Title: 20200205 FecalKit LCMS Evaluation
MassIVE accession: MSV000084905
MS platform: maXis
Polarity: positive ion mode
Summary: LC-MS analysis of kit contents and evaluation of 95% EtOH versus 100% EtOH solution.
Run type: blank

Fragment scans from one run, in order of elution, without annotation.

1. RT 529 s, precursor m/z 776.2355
peak 167.034 I=360, peak 207.012 I=508, peak 209.072 I=354, peak 223.047 I=617, peak 281.040 I=999, peak 284.991 I=862, peak 297.070 I=348, peak 355.061 I=817, peak 356.067 I=451, peak 357.064 I=440, peak 360.018 I=777, peak 371.096 I=622, peak 429.084 I=314, peak 445.115 I=599

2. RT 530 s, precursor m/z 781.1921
peak 123.016 I=30, peak 266.988 I=40, peak 299.046 I=39, peak 343.011 I=27, peak 356.061 I=40, peak 371.098 I=60, peak 372.085 I=45, peak 446.113 I=26, peak 665.569 I=70, peak 666.574 I=44, peak 778.229 I=31, peak 779.513 I=37, peak 779.676 I=33, peak 781.191 I=999

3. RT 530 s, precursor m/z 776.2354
peak 207.014 I=298, peak 266.987 I=313, peak 267.992 I=263, peak 281.038 I=802, peak 299.044 I=386, peak 355.060 I=999, peak 359.019 I=287, peak 371.094 I=762, peak 372.090 I=305, peak 373.091 I=237, peak 429.079 I=383, peak 445.106 I=427, peak 446.115 I=265, peak 447.112 I=342

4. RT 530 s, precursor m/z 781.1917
peak 207.014 I=23, peak 224.051 I=20, peak 266.987 I=19, peak 281.036 I=20, peak 355.058 I=36, peak 356.063 I=34, peak 357.059 I=31, peak 371.091 I=26, peak 372.090 I=33, peak 373.088 I=38, peak 430.086 I=21, peak 446.120 I=45, peak 665.566 I=23, peak 781.191 I=999

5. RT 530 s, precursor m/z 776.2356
peak 223.047 I=347, peak 266.988 I=648, peak 281.038 I=650, peak 284.995 I=488, peak 299.050 I=675, peak 341.006 I=286, peak 355.061 I=999, peak 356.063 I=354, peak 357.058 I=247, peak 359.018 I=366, peak 371.092 I=848, peak 372.094 I=466, peak 445.112 I=585, peak 446.111 I=347

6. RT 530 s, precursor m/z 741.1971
peak 147.041 I=393, peak 149.022 I=203, peak 221.066 I=281, peak 281.038 I=646, peak 282.039 I=216, peak 299.050 I=999, peak 300.054 I=318, peak 341.006 I=238, peak 355.062 I=362, peak 359.020 I=297, peak 415.031 I=364, peak 429.082 I=517, peak 503.104 I=489, peak 504.103 I=386

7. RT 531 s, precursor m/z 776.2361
peak 207.013 I=295, peak 223.047 I=328, peak 266.987 I=427, peak 281.038 I=401, peak 299.050 I=479, peak 341.007 I=220, peak 355.060 I=716, peak 356.060 I=316, peak 371.093 I=999, peak 372.097 I=276, peak 373.090 I=234, peak 430.082 I=213, peak 445.114 I=455, peak 446.117 I=226

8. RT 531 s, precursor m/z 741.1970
peak 147.041 I=474, peak 149.022 I=390, peak 221.072 I=217, peak 266.985 I=232, peak 281.036 I=591, peak 299.049 I=999, peak 300.048 I=298, peak 326.957 I=233, peak 355.060 I=220, peak 359.019 I=279, peak 429.086 I=386, peak 503.104 I=537, peak 504.105 I=324, peak 505.103 I=291

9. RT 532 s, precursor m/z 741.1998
peak 147.042 I=269, peak 149.021 I=253, peak 281.039 I=405, peak 282.036 I=204, peak 299.048 I=999, peak 300.051 I=276, peak 341.007 I=218, peak 355.061 I=376, peak 415.033 I=193, peak 429.084 I=363, peak 430.087 I=233, peak 503.105 I=389, peak 504.105 I=244, peak 505.103 I=275

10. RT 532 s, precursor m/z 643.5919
peak 118.971 I=136, peak 120.987 I=761, peak 121.989 I=100, peak 136.984 I=493, peak 138.983 I=84, peak 152.980 I=97, peak 154.993 I=96, peak 178.981 I=143, peak 373.289 I=82, peak 391.299 I=335, peak 392.295 I=73, peak 641.290 I=90, peak 641.328 I=76, peak 643.588 I=999

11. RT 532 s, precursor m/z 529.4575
peak 147.022 I=79, peak 171.067 I=97, peak 194.983 I=79, peak 229.082 I=70, peak 251.065 I=70, peak 340.141 I=90, peak 343.160 I=213, peak 351.183 I=97, peak 367.101 I=72, peak 413.262 I=146, peak 480.674 I=76, peak 526.527 I=76, peak 527.443 I=112, peak 529.457 I=999

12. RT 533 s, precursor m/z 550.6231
peak 123.015 I=7, peak 150.047 I=9, peak 251.109 I=11, peak 265.053 I=7, peak 269.113 I=7, peak 298.336 I=58, peak 299.334 I=26, peak 307.143 I=12, peak 323.111 I=8, peak 475.409 I=7, peak 539.277 I=7, peak 547.418 I=10, peak 548.617 I=11, peak 550.626 I=999

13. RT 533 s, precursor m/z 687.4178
peak 85.071 I=156, peak 120.989 I=115, peak 136.983 I=187, peak 138.985 I=97, peak 152.984 I=164, peak 251.113 I=105, peak 368.385 I=97, peak 392.300 I=175, peak 407.292 I=304, peak 409.298 I=109, peak 617.533 I=125, peak 685.441 I=411, peak 685.618 I=140, peak 687.425 I=999

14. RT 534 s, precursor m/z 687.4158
peak 123.014 I=72, peak 136.986 I=95, peak 197.060 I=60, peak 219.079 I=52, peak 255.106 I=58, peak 329.145 I=72, peak 407.293 I=230, peak 408.299 I=92, peak 684.613 I=112, peak 684.962 I=54, peak 685.366 I=62, peak 685.441 I=149, peak 685.616 I=51, peak 687.422 I=999

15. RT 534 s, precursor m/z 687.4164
peak 136.985 I=100, peak 152.980 I=48, peak 153.039 I=37, peak 383.162 I=39, peak 385.170 I=45, peak 391.294 I=42, peak 407.295 I=175, peak 409.289 I=50, peak 453.216 I=37, peak 684.609 I=70, peak 685.346 I=39, peak 685.437 I=249, peak 685.631 I=127, peak 687.414 I=999

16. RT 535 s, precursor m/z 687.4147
peak 136.984 I=154, peak 152.982 I=83, peak 391.300 I=63, peak 407.297 I=245, peak 408.296 I=109, peak 409.291 I=88, peak 643.596 I=59, peak 644.587 I=62, peak 684.619 I=98, peak 685.367 I=59, peak 685.432 I=291, peak 685.572 I=98, peak 685.626 I=145, peak 687.417 I=999

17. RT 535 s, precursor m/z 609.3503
peak 156.967 I=670, peak 205.103 I=623, peak 251.112 I=775, peak 269.136 I=646, peak 307.145 I=646, peak 311.108 I=752, peak 321.155 I=740, peak 385.142 I=541, peak 433.196 I=564, peak 437.177 I=576, peak 606.567 I=529, peak 607.298 I=999, peak 607.349 I=881, peak 607.430 I=600

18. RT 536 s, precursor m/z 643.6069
peak 118.972 I=152, peak 120.988 I=999, peak 121.986 I=271, peak 136.984 I=695, peak 139.048 I=110, peak 152.983 I=216, peak 178.982 I=99, peak 285.119 I=101, peak 306.804 I=118, peak 373.285 I=139, peak 391.297 I=258, peak 392.299 I=176, peak 587.485 I=105, peak 625.587 I=127

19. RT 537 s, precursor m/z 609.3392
peak 109.071 I=67, peak 123.014 I=73, peak 163.059 I=87, peak 249.015 I=59, peak 250.242 I=76, peak 293.123 I=60, peak 317.158 I=66, peak 347.167 I=63, peak 592.071 I=70, peak 606.423 I=75, peak 607.325 I=101, peak 607.401 I=92, peak 607.466 I=60, peak 609.338 I=999

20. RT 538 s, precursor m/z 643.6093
peak 109.040 I=127, peak 118.970 I=216, peak 120.987 I=999, peak 123.015 I=136, peak 136.986 I=291, peak 138.997 I=130, peak 152.981 I=313, peak 253.093 I=136, peak 267.108 I=105, peak 391.294 I=500, peak 485.237 I=120, peak 626.585 I=107, peak 640.396 I=118, peak 641.305 I=216

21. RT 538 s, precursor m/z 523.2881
peak 163.091 I=361, peak 190.885 I=361, peak 249.099 I=475, peak 251.105 I=595, peak 270.299 I=581, peak 277.166 I=354, peak 284.319 I=375, peak 321.231 I=347, peak 445.247 I=411, peak 520.398 I=546, peak 521.229 I=489, peak 521.276 I=588, peak 521.377 I=772, peak 523.282 I=999

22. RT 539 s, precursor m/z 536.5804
peak 123.013 I=63, peak 237.094 I=63, peak 244.824 I=42, peak 249.167 I=45, peak 284.283 I=78, peak 284.315 I=52, peak 307.140 I=54, peak 335.166 I=46, peak 423.179 I=41, peak 452.194 I=41, peak 495.568 I=45, peak 533.568 I=63, peak 534.583 I=96, peak 536.574 I=999

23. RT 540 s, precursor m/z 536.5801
peak 121.034 I=46, peak 169.072 I=71, peak 197.061 I=89, peak 249.094 I=58, peak 284.278 I=56, peak 284.317 I=75, peak 295.105 I=50, peak 312.317 I=51, peak 431.238 I=47, peak 494.568 I=93, peak 496.995 I=52, peak 533.576 I=90, peak 534.593 I=128, peak 536.577 I=999

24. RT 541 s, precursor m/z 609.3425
peak 79.990 I=38, peak 125.036 I=53, peak 163.050 I=47, peak 182.072 I=40, peak 237.097 I=67, peak 245.996 I=39, peak 251.110 I=55, peak 280.160 I=39, peak 403.264 I=42, peak 404.894 I=40, peak 549.306 I=53, peak 606.309 I=42, peak 607.299 I=62, peak 609.338 I=999

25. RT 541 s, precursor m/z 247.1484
peak 124.061 I=999, peak 125.065 I=126, peak 148.063 I=61, peak 206.126 I=38, peak 247.152 I=126

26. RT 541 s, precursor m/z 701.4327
peak 209.057 I=95, peak 233.057 I=66, peak 253.035 I=71, peak 266.096 I=75, peak 267.104 I=64, peak 311.138 I=81, peak 355.072 I=67, peak 371.094 I=211, peak 391.296 I=62, peak 469.210 I=67, peak 534.197 I=73, peak 698.481 I=64, peak 699.419 I=58, peak 701.430 I=999

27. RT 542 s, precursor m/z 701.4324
peak 223.049 I=41, peak 253.132 I=38, peak 281.052 I=31, peak 282.091 I=40, peak 313.074 I=33, peak 355.064 I=59, peak 371.078 I=31, peak 445.113 I=52, peak 579.365 I=39, peak 629.544 I=42, peak 687.278 I=34, peak 699.308 I=40, peak 699.372 I=67, peak 701.435 I=999

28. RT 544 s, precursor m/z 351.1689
peak 123.016 I=232, peak 125.002 I=195, peak 209.098 I=106, peak 221.102 I=121, peak 225.027 I=129, peak 237.103 I=166, peak 239.039 I=109, peak 263.116 I=153, peak 279.110 I=146, peak 293.128 I=131, peak 349.168 I=541, peak 349.180 I=534, peak 349.263 I=173, peak 351.167 I=999

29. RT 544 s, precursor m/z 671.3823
peak 136.986 I=119, peak 164.960 I=87, peak 179.086 I=85, peak 180.052 I=89, peak 247.157 I=85, peak 339.228 I=125, peak 507.415 I=178, peak 509.426 I=108, peak 601.471 I=108, peak 644.589 I=117, peak 645.587 I=77, peak 669.346 I=101, peak 669.522 I=582, peak 671.381 I=999

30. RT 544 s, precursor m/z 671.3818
peak 136.984 I=148, peak 178.981 I=73, peak 179.986 I=72, peak 311.281 I=75, peak 313.146 I=74, peak 339.219 I=128, peak 507.411 I=174, peak 508.422 I=114, peak 645.605 I=77, peak 646.586 I=100, peak 653.494 I=94, peak 669.320 I=77, peak 669.525 I=642, peak 671.383 I=999

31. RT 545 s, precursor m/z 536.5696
peak 123.015 I=41, peak 277.128 I=42, peak 284.312 I=43, peak 293.120 I=39, peak 295.137 I=42, peak 312.313 I=66, peak 349.146 I=38, peak 349.186 I=60, peak 403.118 I=38, peak 419.195 I=50, peak 494.578 I=56, peak 533.560 I=67, peak 534.579 I=66, peak 536.575 I=999

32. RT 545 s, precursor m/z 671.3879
peak 123.014 I=44, peak 124.064 I=34, peak 178.982 I=47, peak 213.096 I=34, peak 339.218 I=54, peak 367.157 I=31, peak 507.418 I=63, peak 508.416 I=56, peak 613.547 I=48, peak 645.591 I=132, peak 646.593 I=40, peak 669.340 I=117, peak 669.524 I=232, peak 671.387 I=999

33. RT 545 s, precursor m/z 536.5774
peak 123.015 I=38, peak 138.881 I=34, peak 163.049 I=37, peak 178.984 I=37, peak 179.046 I=33, peak 253.161 I=36, peak 281.128 I=47, peak 284.282 I=65, peak 284.318 I=45, peak 289.123 I=38, peak 312.312 I=53, peak 361.158 I=35, peak 534.586 I=78, peak 536.579 I=999

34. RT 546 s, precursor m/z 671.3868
peak 124.061 I=39, peak 152.980 I=48, peak 184.869 I=39, peak 235.117 I=38, peak 238.102 I=40, peak 339.216 I=106, peak 507.412 I=126, peak 583.407 I=38, peak 645.589 I=75, peak 646.594 I=40, peak 668.633 I=43, peak 669.329 I=63, peak 669.525 I=240, peak 671.383 I=999

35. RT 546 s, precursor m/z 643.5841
peak 120.988 I=700, peak 121.986 I=221, peak 130.049 I=115, peak 136.984 I=262, peak 137.039 I=124, peak 154.975 I=181, peak 154.995 I=140, peak 171.998 I=111, peak 281.096 I=147, peak 329.160 I=127, peak 365.188 I=127, peak 391.247 I=108, peak 391.297 I=319, peak 643.589 I=999

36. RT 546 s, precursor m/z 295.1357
peak 135.991 I=98, peak 143.061 I=123, peak 149.106 I=89, peak 170.072 I=94, peak 198.115 I=101, peak 206.922 I=103, peak 235.107 I=103, peak 239.099 I=94, peak 254.271 I=89, peak 254.901 I=107, peak 293.123 I=116, peak 293.162 I=221, peak 293.196 I=101, peak 295.139 I=999

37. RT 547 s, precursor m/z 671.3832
peak 120.991 I=89, peak 178.979 I=71, peak 179.008 I=71, peak 339.217 I=92, peak 392.298 I=114, peak 393.305 I=86, peak 507.410 I=204, peak 509.414 I=76, peak 645.577 I=80, peak 646.600 I=83, peak 667.709 I=71, peak 669.375 I=129, peak 669.533 I=315, peak 671.384 I=999

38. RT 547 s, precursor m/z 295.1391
peak 85.070 I=79, peak 123.017 I=310, peak 140.093 I=79, peak 155.063 I=89, peak 158.945 I=85, peak 182.128 I=77, peak 195.081 I=115, peak 221.100 I=108, peak 222.067 I=79, peak 236.123 I=85, peak 237.093 I=317, peak 293.112 I=93, peak 293.160 I=110, peak 295.140 I=999

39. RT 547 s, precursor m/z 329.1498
peak 123.015 I=130, peak 137.035 I=85, peak 151.054 I=137, peak 162.890 I=102, peak 171.048 I=194, peak 183.039 I=177, peak 185.139 I=100, peak 243.074 I=85, peak 268.137 I=132, peak 269.027 I=85, peak 327.126 I=187, peak 327.167 I=167, peak 327.328 I=237, peak 329.149 I=999

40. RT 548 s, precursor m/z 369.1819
peak 132.970 I=98, peak 137.032 I=214, peak 181.061 I=235, peak 209.062 I=143, peak 223.082 I=149, peak 235.070 I=104, peak 235.112 I=94, peak 237.093 I=151, peak 253.094 I=149, peak 279.108 I=120, peak 323.110 I=98, peak 367.162 I=285, peak 367.197 I=296, peak 369.181 I=999

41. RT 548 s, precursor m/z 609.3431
peak 177.072 I=48, peak 181.063 I=64, peak 211.123 I=32, peak 265.092 I=33, peak 269.077 I=32, peak 279.109 I=40, peak 309.151 I=46, peak 323.124 I=37, peak 337.163 I=37, peak 347.178 I=48, peak 530.727 I=34, peak 606.497 I=34, peak 607.318 I=119, peak 609.339 I=999

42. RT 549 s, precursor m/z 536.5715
peak 137.033 I=48, peak 184.878 I=39, peak 216.903 I=46, peak 255.110 I=40, peak 281.124 I=49, peak 284.282 I=39, peak 284.300 I=55, peak 311.136 I=47, peak 312.313 I=39, peak 313.320 I=47, peak 477.231 I=44, peak 533.378 I=47, peak 534.591 I=81, peak 536.577 I=999

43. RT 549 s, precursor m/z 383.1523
peak 123.015 I=241, peak 123.053 I=211, peak 137.110 I=117, peak 151.091 I=160, peak 184.046 I=114, peak 209.065 I=196, peak 223.080 I=214, peak 223.118 I=142, peak 253.091 I=216, peak 255.107 I=201, peak 323.183 I=114, peak 338.328 I=247, peak 381.178 I=999, peak 381.311 I=122

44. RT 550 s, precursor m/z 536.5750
peak 123.020 I=48, peak 151.024 I=30, peak 191.045 I=28, peak 239.061 I=26, peak 282.266 I=29, peak 284.282 I=59, peak 284.320 I=31, peak 351.168 I=28, peak 367.174 I=27, peak 381.184 I=31, peak 533.385 I=37, peak 533.565 I=38, peak 534.591 I=95, peak 536.577 I=999

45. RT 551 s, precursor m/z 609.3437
peak 123.017 I=49, peak 181.065 I=54, peak 195.080 I=44, peak 205.064 I=51, peak 235.112 I=51, peak 251.076 I=58, peak 272.104 I=55, peak 311.134 I=47, peak 334.963 I=44, peak 351.132 I=45, peak 606.403 I=48, peak 607.321 I=196, peak 607.418 I=77, peak 609.341 I=999

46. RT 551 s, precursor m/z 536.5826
peak 85.071 I=33, peak 123.016 I=45, peak 137.039 I=36, peak 157.061 I=35, peak 247.010 I=35, peak 284.283 I=74, peak 309.127 I=33, peak 312.353 I=34, peak 481.267 I=31, peak 533.255 I=61, peak 533.395 I=46, peak 533.570 I=33, peak 534.594 I=108, peak 536.576 I=999

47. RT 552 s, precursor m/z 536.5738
peak 124.060 I=25, peak 191.008 I=34, peak 239.111 I=33, peak 251.109 I=44, peak 284.280 I=52, peak 312.327 I=61, peak 347.183 I=40, peak 369.188 I=33, peak 371.088 I=31, peak 465.297 I=24, peak 533.586 I=67, peak 534.253 I=29, peak 534.598 I=52, peak 536.574 I=999

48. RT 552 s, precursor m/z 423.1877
peak 80.918 I=242, peak 95.019 I=364, peak 123.013 I=259, peak 124.067 I=313, peak 166.041 I=330, peak 177.075 I=322, peak 209.057 I=339, peak 251.010 I=230, peak 253.094 I=305, peak 295.144 I=380, peak 335.200 I=259, peak 365.154 I=217, peak 421.219 I=999, peak 423.186 I=773

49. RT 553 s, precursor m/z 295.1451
peak 121.038 I=534, peak 122.070 I=520, peak 123.012 I=862, peak 159.946 I=657, peak 178.078 I=684, peak 179.048 I=999, peak 222.109 I=547, peak 235.074 I=780, peak 237.092 I=670, peak 238.098 I=807, peak 250.090 I=588, peak 252.953 I=698, peak 293.088 I=711, peak 293.126 I=971

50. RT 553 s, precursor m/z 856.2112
peak 179.986 I=98, peak 209.058 I=114, peak 214.975 I=83, peak 360.033 I=93, peak 391.173 I=87, peak 430.089 I=91, peak 494.793 I=112, peak 510.250 I=89, peak 523.148 I=87, peak 591.471 I=83, peak 852.788 I=94, peak 853.417 I=85, peak 853.773 I=127, peak 856.204 I=999

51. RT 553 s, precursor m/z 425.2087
peak 123.016 I=358, peak 123.091 I=173, peak 177.068 I=158, peak 181.064 I=187, peak 191.088 I=187, peak 209.062 I=124, peak 237.093 I=223, peak 251.076 I=191, peak 295.142 I=225, peak 311.159 I=117, peak 423.192 I=661, peak 423.229 I=477, peak 423.268 I=270, peak 425.213 I=999

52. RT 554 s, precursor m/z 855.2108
peak 223.048 I=58, peak 355.061 I=207, peak 356.056 I=81, peak 357.060 I=56, peak 359.032 I=89, peak 360.021 I=61, peak 369.181 I=56, peak 371.095 I=143, peak 373.098 I=86, peak 445.119 I=70, peak 447.107 I=72, peak 851.414 I=68, peak 852.248 I=57, peak 855.205 I=999

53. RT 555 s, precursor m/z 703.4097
peak 223.080 I=135, peak 251.146 I=127, peak 327.064 I=133, peak 339.143 I=129, peak 439.203 I=114, peak 541.472 I=112, peak 670.373 I=120, peak 671.384 I=847, peak 672.395 I=465, peak 686.421 I=140, peak 700.416 I=184, peak 701.438 I=327, peak 701.572 I=294, peak 703.411 I=999

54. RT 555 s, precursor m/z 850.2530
peak 223.044 I=229, peak 266.984 I=500, peak 281.040 I=379, peak 284.997 I=417, peak 299.046 I=408, peak 343.011 I=196, peak 355.057 I=983, peak 356.065 I=492, peak 357.060 I=245, peak 359.020 I=253, peak 371.094 I=999, peak 372.097 I=228, peak 429.083 I=204, peak 445.114 I=642

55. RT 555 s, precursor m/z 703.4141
peak 179.137 I=136, peak 197.059 I=170, peak 278.047 I=120, peak 371.096 I=164, peak 641.333 I=143, peak 671.381 I=792, peak 672.392 I=545, peak 685.395 I=220, peak 701.289 I=127, peak 701.338 I=247, peak 701.392 I=211, peak 701.453 I=254, peak 701.576 I=295, peak 703.412 I=999

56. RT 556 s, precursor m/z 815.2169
peak 78.945 I=83, peak 147.045 I=142, peak 149.026 I=99, peak 150.021 I=87, peak 181.062 I=125, peak 221.066 I=123, peak 239.078 I=185, peak 299.052 I=325, peak 301.036 I=107, peak 355.061 I=999, peak 356.062 I=296, peak 357.058 I=116, peak 400.974 I=101, peak 811.709 I=101

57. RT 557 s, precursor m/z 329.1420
peak 83.055 I=111, peak 95.017 I=98, peak 123.019 I=137, peak 123.054 I=82, peak 161.109 I=86, peak 179.043 I=104, peak 183.041 I=213, peak 253.088 I=84, peak 255.108 I=98, peak 267.109 I=96, peak 289.143 I=113, peak 327.133 I=164, peak 327.169 I=192, peak 329.146 I=999

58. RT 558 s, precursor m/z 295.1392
peak 83.054 I=154, peak 90.947 I=171, peak 123.013 I=75, peak 142.057 I=79, peak 158.941 I=75, peak 176.066 I=77, peak 181.066 I=133, peak 234.211 I=89, peak 237.093 I=212, peak 254.272 I=104, peak 293.120 I=210, peak 293.158 I=233, peak 293.196 I=125, peak 295.141 I=999

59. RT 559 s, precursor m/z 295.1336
peak 90.951 I=226, peak 111.054 I=337, peak 123.014 I=651, peak 137.030 I=192, peak 181.064 I=222, peak 191.063 I=166, peak 195.084 I=303, peak 207.122 I=196, peak 221.095 I=237, peak 235.116 I=400, peak 237.093 I=999, peak 250.094 I=207, peak 293.123 I=607, peak 293.161 I=574

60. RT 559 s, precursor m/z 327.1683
peak 85.072 I=106, peak 90.949 I=135, peak 93.002 I=187, peak 96.053 I=181, peak 97.070 I=106, peak 123.014 I=171, peak 137.035 I=393, peak 164.906 I=119, peak 223.075 I=146, peak 267.111 I=127, peak 325.031 I=111, peak 325.118 I=157, peak 325.154 I=279, peak 327.168 I=999

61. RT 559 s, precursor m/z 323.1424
peak 111.088 I=342, peak 163.049 I=263, peak 177.077 I=355, peak 185.964 I=276, peak 193.066 I=447, peak 203.031 I=362, peak 209.064 I=368, peak 235.115 I=460, peak 237.096 I=440, peak 263.104 I=348, peak 278.148 I=276, peak 321.123 I=381, peak 321.160 I=999, peak 321.190 I=914

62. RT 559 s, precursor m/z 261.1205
peak 123.016 I=27, peak 138.042 I=19, peak 142.985 I=27, peak 193.063 I=23, peak 215.086 I=25, peak 217.130 I=22, peak 219.030 I=14, peak 261.117 I=999

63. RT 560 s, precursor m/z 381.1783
peak 123.016 I=139, peak 181.065 I=177, peak 193.062 I=146, peak 195.083 I=194, peak 197.057 I=129, peak 209.061 I=177, peak 251.108 I=145, peak 253.091 I=139, peak 267.109 I=104, peak 322.156 I=115, peak 379.166 I=333, peak 379.202 I=258, peak 379.226 I=288, peak 381.182 I=999

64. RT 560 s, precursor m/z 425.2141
peak 124.993 I=215, peak 141.105 I=151, peak 177.065 I=221, peak 197.064 I=199, peak 237.100 I=320, peak 238.097 I=221, peak 266.058 I=157, peak 293.131 I=298, peak 295.141 I=279, peak 365.187 I=157, peak 365.238 I=151, peak 423.150 I=167, peak 423.192 I=999, peak 423.231 I=599

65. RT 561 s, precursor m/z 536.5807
peak 123.013 I=18, peak 124.063 I=17, peak 197.059 I=16, peak 207.084 I=21, peak 267.107 I=22, peak 282.295 I=17, peak 284.282 I=37, peak 285.287 I=16, peak 312.315 I=37, peak 365.185 I=20, peak 533.582 I=24, peak 534.296 I=19, peak 534.579 I=41, peak 536.574 I=999

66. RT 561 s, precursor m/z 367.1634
peak 123.016 I=368, peak 124.059 I=272, peak 179.053 I=293, peak 179.089 I=363, peak 209.056 I=323, peak 211.039 I=267, peak 237.095 I=631, peak 306.134 I=262, peak 307.142 I=323, peak 335.158 I=262, peak 365.130 I=303, peak 365.192 I=898, peak 365.244 I=252, peak 367.165 I=999

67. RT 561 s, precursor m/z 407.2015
peak 124.059 I=362, peak 205.063 I=382, peak 241.096 I=355, peak 249.097 I=389, peak 278.189 I=315, peak 280.146 I=369, peak 291.152 I=550, peak 293.159 I=423, peak 335.142 I=416, peak 336.986 I=308, peak 349.225 I=409, peak 405.177 I=999, peak 405.211 I=724, peak 405.295 I=429

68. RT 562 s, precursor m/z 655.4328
peak 149.114 I=105, peak 209.061 I=121, peak 255.118 I=127, peak 314.154 I=113, peak 366.218 I=115, peak 383.200 I=105, peak 395.151 I=111, peak 445.265 I=200, peak 460.294 I=250, peak 461.305 I=125, peak 652.351 I=109, peak 653.379 I=151, peak 653.481 I=151, peak 655.432 I=999

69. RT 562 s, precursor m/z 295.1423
peak 90.949 I=85, peak 121.076 I=73, peak 123.015 I=138, peak 124.060 I=51, peak 179.084 I=84, peak 195.083 I=96, peak 208.200 I=52, peak 209.058 I=46, peak 235.111 I=114, peak 237.093 I=165, peak 238.098 I=64, peak 249.094 I=61, peak 293.158 I=137, peak 295.140 I=999

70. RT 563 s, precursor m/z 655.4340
peak 183.043 I=76, peak 197.067 I=63, peak 209.062 I=95, peak 221.095 I=81, peak 351.166 I=64, peak 417.239 I=87, peak 445.264 I=410, peak 446.271 I=161, peak 452.262 I=81, peak 460.290 I=390, peak 461.291 I=110, peak 653.343 I=88, peak 653.571 I=65, peak 655.436 I=999

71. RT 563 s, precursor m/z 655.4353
peak 123.016 I=51, peak 295.138 I=36, peak 319.210 I=30, peak 369.179 I=30, peak 417.230 I=46, peak 443.292 I=61, peak 445.266 I=303, peak 446.268 I=60, peak 460.292 I=238, peak 461.298 I=101, peak 653.348 I=38, peak 653.379 I=39, peak 653.587 I=30, peak 655.436 I=999

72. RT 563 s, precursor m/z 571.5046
peak 123.017 I=270, peak 138.040 I=111, peak 249.106 I=116, peak 284.250 I=135, peak 313.082 I=116, peak 315.012 I=111, peak 393.231 I=130, peak 515.327 I=138, peak 550.897 I=176, peak 569.312 I=413, peak 569.348 I=270, peak 569.467 I=181, peak 569.510 I=198, peak 571.507 I=999

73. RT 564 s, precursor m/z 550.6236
peak 181.065 I=6, peak 296.321 I=12, peak 298.335 I=73, peak 299.339 I=21, peak 335.171 I=6, peak 550.627 I=999

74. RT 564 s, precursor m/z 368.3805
peak 123.016 I=180, peak 124.996 I=132, peak 137.034 I=103, peak 138.038 I=127, peak 179.048 I=96, peak 181.063 I=162, peak 182.066 I=111, peak 183.041 I=114, peak 197.064 I=93, peak 223.073 I=112, peak 249.131 I=96, peak 293.127 I=120, peak 366.188 I=100, peak 368.381 I=999

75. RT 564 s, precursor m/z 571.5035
peak 123.016 I=249, peak 197.061 I=113, peak 241.051 I=111, peak 323.135 I=131, peak 403.190 I=104, peak 423.289 I=93, peak 509.248 I=102, peak 539.192 I=142, peak 568.277 I=102, peak 568.566 I=151, peak 569.317 I=444, peak 569.489 I=218, peak 569.581 I=107, peak 571.505 I=999

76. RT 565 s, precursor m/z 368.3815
peak 123.014 I=99, peak 137.032 I=217, peak 151.016 I=178, peak 181.064 I=196, peak 209.064 I=110, peak 220.098 I=103, peak 221.063 I=137, peak 223.076 I=145, peak 224.123 I=103, peak 237.095 I=176, peak 251.108 I=143, peak 309.120 I=151, peak 351.249 I=99, peak 368.380 I=999

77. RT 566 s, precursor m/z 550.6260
peak 251.114 I=5, peak 296.320 I=13, peak 298.333 I=72, peak 299.338 I=33, peak 309.192 I=5, peak 550.626 I=999

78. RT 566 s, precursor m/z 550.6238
peak 123.013 I=7, peak 296.319 I=5, peak 297.321 I=5, peak 298.335 I=102, peak 299.339 I=25, peak 547.265 I=6, peak 547.404 I=5, peak 550.627 I=999

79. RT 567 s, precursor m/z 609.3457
peak 153.084 I=30, peak 179.081 I=28, peak 179.119 I=29, peak 195.084 I=67, peak 237.090 I=31, peak 265.091 I=36, peak 365.152 I=36, peak 479.537 I=28, peak 549.253 I=31, peak 606.396 I=50, peak 607.261 I=31, peak 607.329 I=126, peak 607.535 I=32, peak 609.339 I=999

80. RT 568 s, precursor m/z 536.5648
peak 123.017 I=304, peak 124.061 I=313, peak 163.053 I=341, peak 181.067 I=548, peak 197.060 I=354, peak 223.115 I=290, peak 239.119 I=336, peak 254.242 I=308, peak 281.125 I=299, peak 284.282 I=433, peak 312.312 I=999, peak 325.166 I=285, peak 331.146 I=336, peak 534.586 I=603

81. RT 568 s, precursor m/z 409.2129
peak 123.015 I=310, peak 124.060 I=168, peak 193.068 I=109, peak 195.080 I=149, peak 237.127 I=117, peak 249.136 I=125, peak 253.130 I=107, peak 267.103 I=153, peak 291.183 I=109, peak 349.147 I=100, peak 367.262 I=273, peak 407.157 I=205, peak 407.201 I=807, peak 409.217 I=999

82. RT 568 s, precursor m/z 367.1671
peak 80.916 I=200, peak 123.016 I=536, peak 137.032 I=239, peak 179.049 I=227, peak 181.066 I=203, peak 191.046 I=197, peak 223.077 I=173, peak 237.101 I=254, peak 291.138 I=215, peak 295.134 I=179, peak 307.153 I=188, peak 365.145 I=375, peak 365.181 I=684, peak 367.171 I=999

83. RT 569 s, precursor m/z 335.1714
peak 97.074 I=253, peak 114.065 I=285, peak 149.110 I=236, peak 171.170 I=212, peak 265.088 I=277, peak 269.073 I=224, peak 277.083 I=208, peak 277.126 I=449, peak 291.146 I=188, peak 303.297 I=285, peak 317.197 I=196, peak 318.123 I=204, peak 333.151 I=220, peak 335.170 I=999

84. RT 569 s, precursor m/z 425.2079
peak 121.035 I=165, peak 123.021 I=160, peak 130.069 I=153, peak 181.066 I=148, peak 195.080 I=298, peak 219.120 I=157, peak 223.076 I=153, peak 235.120 I=160, peak 237.094 I=212, peak 295.141 I=290, peak 423.148 I=187, peak 423.190 I=999, peak 423.227 I=332, peak 425.203 I=945

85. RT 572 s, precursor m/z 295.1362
peak 90.944 I=654, peak 123.017 I=999, peak 123.050 I=338, peak 158.946 I=387, peak 179.086 I=401, peak 181.024 I=479, peak 181.063 I=472, peak 195.081 I=584, peak 207.043 I=619, peak 221.096 I=352, peak 235.078 I=415, peak 237.093 I=612, peak 237.123 I=338, peak 293.156 I=535

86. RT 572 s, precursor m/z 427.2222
peak 123.015 I=291, peak 163.053 I=227, peak 163.088 I=126, peak 181.059 I=170, peak 195.084 I=173, peak 197.062 I=263, peak 223.074 I=144, peak 237.090 I=185, peak 251.110 I=180, peak 295.143 I=492, peak 425.129 I=214, peak 425.167 I=227, peak 425.207 I=999, peak 427.227 I=582

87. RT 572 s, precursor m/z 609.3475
peak 123.016 I=75, peak 152.041 I=37, peak 181.063 I=44, peak 265.086 I=37, peak 292.055 I=48, peak 295.132 I=37, peak 299.117 I=42, peak 311.132 I=68, peak 321.113 I=36, peak 333.124 I=45, peak 407.192 I=37, peak 606.392 I=40, peak 607.332 I=124, peak 609.340 I=999

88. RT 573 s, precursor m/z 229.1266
peak 90.948 I=193, peak 91.028 I=277, peak 102.057 I=217, peak 107.055 I=277, peak 117.103 I=217, peak 127.010 I=277, peak 148.063 I=626, peak 154.033 I=211, peak 162.973 I=180, peak 168.052 I=169, peak 193.144 I=175, peak 201.124 I=175, peak 211.122 I=301, peak 229.128 I=999

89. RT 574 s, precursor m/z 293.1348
peak 90.950 I=257, peak 123.017 I=878, peak 134.046 I=314, peak 191.081 I=264, peak 205.060 I=264, peak 233.098 I=385, peak 235.117 I=621, peak 237.092 I=999, peak 248.158 I=350, peak 266.049 I=264, peak 291.135 I=478, peak 291.182 I=578, peak 291.230 I=271, peak 291.252 I=314

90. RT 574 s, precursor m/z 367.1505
peak 95.016 I=403, peak 123.018 I=227, peak 125.031 I=339, peak 137.031 I=227, peak 179.083 I=253, peak 209.063 I=377, peak 221.095 I=309, peak 237.095 I=356, peak 237.131 I=227, peak 265.125 I=420, peak 305.158 I=227, peak 307.140 I=244, peak 365.128 I=712, peak 365.183 I=999

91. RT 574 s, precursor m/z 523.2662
peak 182.072 I=238, peak 196.092 I=261, peak 197.050 I=293, peak 219.116 I=316, peak 277.127 I=422, peak 279.144 I=247, peak 298.335 I=380, peak 319.223 I=335, peak 323.110 I=234, peak 335.213 I=600, peak 357.146 I=257, peak 376.204 I=293, peak 521.271 I=999, peak 521.307 I=729
